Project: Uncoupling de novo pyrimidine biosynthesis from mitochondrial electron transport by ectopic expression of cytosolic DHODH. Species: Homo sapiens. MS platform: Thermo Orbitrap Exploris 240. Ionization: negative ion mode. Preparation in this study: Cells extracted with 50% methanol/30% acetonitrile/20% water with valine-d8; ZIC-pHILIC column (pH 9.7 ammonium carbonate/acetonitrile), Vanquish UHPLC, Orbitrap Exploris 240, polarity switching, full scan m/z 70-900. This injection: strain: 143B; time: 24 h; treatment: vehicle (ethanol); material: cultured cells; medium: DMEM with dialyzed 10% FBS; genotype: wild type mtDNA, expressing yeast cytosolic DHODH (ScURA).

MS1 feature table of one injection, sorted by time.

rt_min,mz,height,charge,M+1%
7.76,68.129,3.0e5,-,-
7.76,254.078,2.2e5,-,-
7.76,320.056,1.8e5,-,-
7.77,796.226,1.1e6,-,-
7.77,188.051,2.7e5,-,-
7.79,61.000,5.6e5,-,-
7.79,89.043,2.5e5,-,-
7.79,153.036,2.4e5,-,-
7.79,144.067,2.3e5,-,-
7.80,161.046,1.2e6,-,-
7.80,128.997,2.9e5,-,-
7.80,189.054,1.6e5,-,-
7.82,170.046,1.2e6,-,-
7.82,797.229,4.5e5,-,-
7.82,99.045,2.2e5,-,-
7.83,434.087,4.5e5,-,-
7.83,157.123,2.9e5,-,-
7.83,658.178,2.4e5,-,-
7.83,475.111,2.3e5,-,-
7.85,168.028,5.9e5,-,-
7.85,530.172,3.1e5,-,-
7.85,171.066,1.4e5,-,-
7.86,302.099,3.2e5,-,-
7.86,113.024,2.2e5,-,-
7.86,281.161,1.4e5,-,-
7.88,489.142,1.3e6,-,-
7.88,521.132,5.6e5,-,-
7.88,82.030,2.5e5,-,-
7.88,116.072,1.6e5,-,-
7.89,243.062,3.8e5,-,-
7.89,293.099,3.4e5,-,-
7.91,349.018,3.2e5,-,-
7.93,129.039,2.2e5,-,-
7.93,219.976,2.1e5,-,-
7.94,476.165,9.5e5,1,26
7.94,498.146,3.6e5,-,-
7.94,397.114,3.2e5,-,-
7.94,681.213,2.7e5,-,-
7.94,671.228,2.5e5,-,-
7.94,806.284,2.4e5,-,-
7.96,78.959,1.4e6,-,-
7.96,61.000,5.6e5,-,-
7.97,819.261,3.0e5,-,-
7.97,146.051,2.4e5,-,-
7.97,173.046,1.9e5,-,-
7.97,143.035,1.5e5,-,-
7.99,842.297,5.8e5,-,-
7.99,218.035,3.3e5,-,-
7.99,696.247,2.8e5,-,-
7.99,152.012,1.8e5,-,-
8.00,122.985,6.4e5,-,-
8.00,60.009,3.0e5,-,-
8.00,129.019,1.3e5,-,-
8.00,223.028,1.1e5,-,-
8.02,168.043,8.4e5,-,-
8.02,95.962,3.9e5,-,-
8.02,512.178,2.5e5,-,-
8.02,199.000,2.1e5,-,-
8.03,695.244,8.9e5,-,-
8.03,60.986,5.3e5,-,-
8.03,287.101,2.6e5,-,-
8.03,351.093,2.6e5,-,-
8.03,171.066,1.3e5,-,-
8.05,548.190,6.6e5,-,-
8.05,427.125,5.9e5,-,-
8.05,878.309,2.5e5,-,-
8.05,184.961,2.3e5,-,-
8.05,269.249,2.1e5,-,-
8.05,220.032,1.4e5,-,-
8.05,254.221,1.1e5,-,-
8.06,280.036,1.1e6,-,-
8.06,365.124,3.5e5,-,-
8.06,167.035,2.4e5,-,-
8.06,468.129,2.4e5,-,-
8.06,534.160,2.0e5,-,-
8.06,470.167,1.9e5,-,-
8.08,156.030,7.1e5,-,-
8.08,449.107,2.7e5,-,-
8.08,243.099,2.3e5,-,-
8.08,165.041,1.8e5,-,-
8.10,114.020,1.5e6,-,-
8.10,88.040,9.3e5,-,-
8.10,115.004,6.6e5,-,-
8.10,177.040,3.9e5,-,-
8.10,328.128,2.5e5,-,-
8.10,112.040,2.2e5,-,-
8.11,175.038,3.8e5,-,-
8.11,103.004,1.6e5,-,-
8.13,174.036,5.6e5,-,-
8.14,343.090,1.9e5,-,-
8.16,272.054,5.1e5,-,-
8.16,213.150,1.2e5,-,-
8.17,414.097,1.7e5,-,-
8.19,131.071,2.0e5,-,-
8.19,293.176,1.9e5,-,-
8.22,300.049,1.3e6,-,-
8.22,209.012,9.5e5,-,-
8.22,301.065,3.8e5,-,-
8.22,315.096,2.5e5,-,-
8.22,335.003,2.0e5,-,-
8.23,273.038,1.1e6,-,-
8.23,76.970,2.4e5,-,-
8.23,143.035,1.5e5,-,-
8.23,100.040,1.4e5,-,-
8.25,194.906,1.4e6,-,-
8.25,337.078,2.3e5,-,-
8.25,100.986,2.0e5,-,-
8.25,334.126,1.5e5,-,-
8.25,96.009,1.4e5,-,-
8.26,233.078,1.9e5,-,-
8.28,203.067,2.8e5,-,-
8.28,199.000,2.5e5,-,-
8.28,229.083,2.5e5,-,-
8.28,173.009,2.5e5,-,-
8.28,357.103,2.2e5,-,-
8.30,474.146,1.3e6,1,18
8.30,322.983,5.4e5,-,-
8.30,495.033,2.2e5,-,-
8.31,67.342,1.1e6,-,-
8.31,287.050,1.0e6,-,-
8.31,206.958,2.7e5,-,-
8.31,154.012,2.6e5,-,-
8.31,344.964,1.8e5,-,-
8.31,171.006,1.6e5,-,-
8.31,261.073,1.1e5,-,-
8.33,320.987,1.3e6,-,-
8.33,342.969,3.7e5,-,-
8.33,134.047,3.3e5,-,-
8.33,504.053,2.2e5,-,-
8.33,261.029,1.6e5,-,-
8.34,175.025,2.7e5,-,-
8.36,207.956,7.0e5,-,-
8.36,103.004,1.6e5,-,-
8.37,226.862,5.0e5,-,-
8.37,711.544,3.4e5,-,-
8.37,761.094,2.3e5,-,-
8.39,67.453,8.8e5,-,-
8.39,634.034,7.2e5,2,59
8.39,795.032,5.8e5,1,69
8.39,684.051,4.4e5,-,-
8.39,269.249,2.7e5,-,-
8.39,817.013,2.0e5,-,-
8.40,629.059,6.2e5,-,-
8.40,259.022,1.9e5,-,-
8.40,89.043,1.5e5,-,-
8.43,151.520,5.7e5,-,-
8.43,789.140,3.7e5,-,-
8.45,606.100,1.3e6,-,-
8.45,157.123,2.8e5,-,-
8.45,341.108,2.5e5,-,-
8.47,606.115,4.4e5,-,-
8.47,270.216,2.1e5,-,-
8.48,84.009,3.3e5,-,-
8.48,185.082,2.1e5,-,-
8.48,99.009,1.9e5,-,-
8.48,199.134,1.7e5,-,-
8.50,67.454,1.5e6,-,-
8.50,60.987,6.5e5,-,-
8.50,151.520,6.3e5,-,-
8.50,258.038,2.7e5,-,-
8.50,131.035,2.2e5,-,-
8.50,707.002,2.1e5,-,-
8.50,213.150,1.3e5,-,-
8.51,625.548,2.4e5,-,-
8.53,606.048,7.0e5,-,-
8.53,80.965,5.5e5,-,-
8.53,636.040,1.9e5,-,-
8.54,613.140,8.4e5,-,-
8.54,705.999,8.2e5,-,-
8.54,202.072,6.4e5,-,-
8.54,73.030,6.4e5,-,-
8.54,76.970,1.6e5,-,-
8.56,630.061,2.4e5,-,-
8.56,185.118,2.3e5,-,-
8.57,628.557,4.2e5,-,-
8.57,346.055,3.8e5,-,-
8.57,503.161,2.6e5,-,-
8.59,281.161,2.0e5,-,-
8.59,177.040,1.8e5,-,-
8.59,69.784,1.3e5,-,-
8.61,448.004,4.0e5,-,-
8.61,650.038,3.6e5,-,-
8.61,285.271,2.1e5,-,-
8.61,173.009,1.7e5,-,-
8.61,503.999,1.0e5,-,-
8.62,60.999,5.9e5,-,-
8.62,239.140,1.9e5,-,-
8.62,102.056,1.7e5,-,-
8.62,165.041,1.4e5,-,-
8.62,100.040,1.4e5,-,-
8.64,157.087,1.9e5,-,-
8.67,726.033,2.9e5,-,-
8.67,87.045,1.9e5,-,-
8.70,194.997,1.0e6,-,-
8.70,523.999,5.4e5,-,-
8.70,103.999,2.1e5,-,-
8.70,133.014,1.3e5,-,-
8.71,103.004,4.6e5,-,-
8.71,608.836,3.9e5,-,-
8.71,402.994,3.7e5,-,-
